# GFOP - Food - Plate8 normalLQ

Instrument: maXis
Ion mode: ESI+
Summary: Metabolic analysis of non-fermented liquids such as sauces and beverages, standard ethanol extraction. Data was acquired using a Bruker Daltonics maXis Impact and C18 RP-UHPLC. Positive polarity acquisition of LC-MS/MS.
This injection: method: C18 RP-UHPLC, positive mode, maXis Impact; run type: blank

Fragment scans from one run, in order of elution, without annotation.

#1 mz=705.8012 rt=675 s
190.9021 = 7
200.1181 = 4
200.2354 = 5
203.0537 = 4
365.2275 = 4
423.2628 = 4
452.7896 = 4
591.3741 = 4
690.1253 = 4
690.4753 = 5
705.7983 = 100

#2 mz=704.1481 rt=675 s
90.9798 = 36
200.2380 = 41
203.0534 = 97
423.2650 = 40
690.4631 = 100
691.1291 = 47

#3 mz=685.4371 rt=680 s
683.4448 = 2
685.4359 = 100

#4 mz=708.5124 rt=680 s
439.2002 = 5
495.2689 = 67
496.2753 = 22
551.2755 = 6
551.3287 = 100
552.3323 = 23
607.3897 = 94
608.3937 = 33
609.3928 = 12
663.4536 = 96
664.4549 = 50
665.4571 = 13
690.4622 = 6
705.4681 = 49
705.8004 = 66
706.1379 = 54
706.4789 = 32
706.8109 = 21

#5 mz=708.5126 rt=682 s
203.0506 = 5
439.1950 = 6
440.2091 = 5
495.2684 = 56
496.2830 = 14
497.2741 = 5
551.3287 = 78
552.3326 = 32
553.3392 = 7
607.3929 = 100
608.3973 = 42
609.4005 = 9
663.4569 = 78
664.4586 = 27
665.4651 = 10
705.4654 = 17
705.7986 = 24
706.1457 = 20
706.4738 = 14
706.8065 = 8

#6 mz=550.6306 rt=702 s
550.6302 = 100

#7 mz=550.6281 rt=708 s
132.9881 = 2
298.3512 = 3
550.6292 = 100

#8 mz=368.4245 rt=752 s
132.9906 = 5
324.3226 = 25
368.4244 = 100

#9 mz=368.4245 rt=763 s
132.9883 = 9
324.3279 = 28
325.3296 = 5
368.4250 = 100

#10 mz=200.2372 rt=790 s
96.9373 = 13
102.9470 = 6
114.9489 = 22
131.9479 = 4
132.9573 = 42
133.9596 = 7
137.9647 = 5
141.9342 = 3
142.9519 = 4
149.9636 = 4
155.9736 = 17
159.9433 = 5
177.9559 = 12
184.0838 = 3
200.2374 = 100

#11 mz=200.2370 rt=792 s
96.9364 = 8
102.9481 = 5
112.9541 = 6
114.9534 = 29
116.9714 = 9
131.9731 = 7
132.9623 = 51
133.9639 = 6
142.9561 = 8
155.9763 = 5
177.9572 = 7
200.2362 = 100

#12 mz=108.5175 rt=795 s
57.9381 = 71
72.9370 = 30
86.9859 = 8
87.0042 = 18
88.0043 = 21
90.9471 = 37
93.9551 = 13
96.0088 = 12
97.0099 = 65
97.9520 = 11
98.9640 = 14
99.9482 = 100
100.9447 = 17
101.9492 = 38
102.9571 = 37
106.0143 = 33
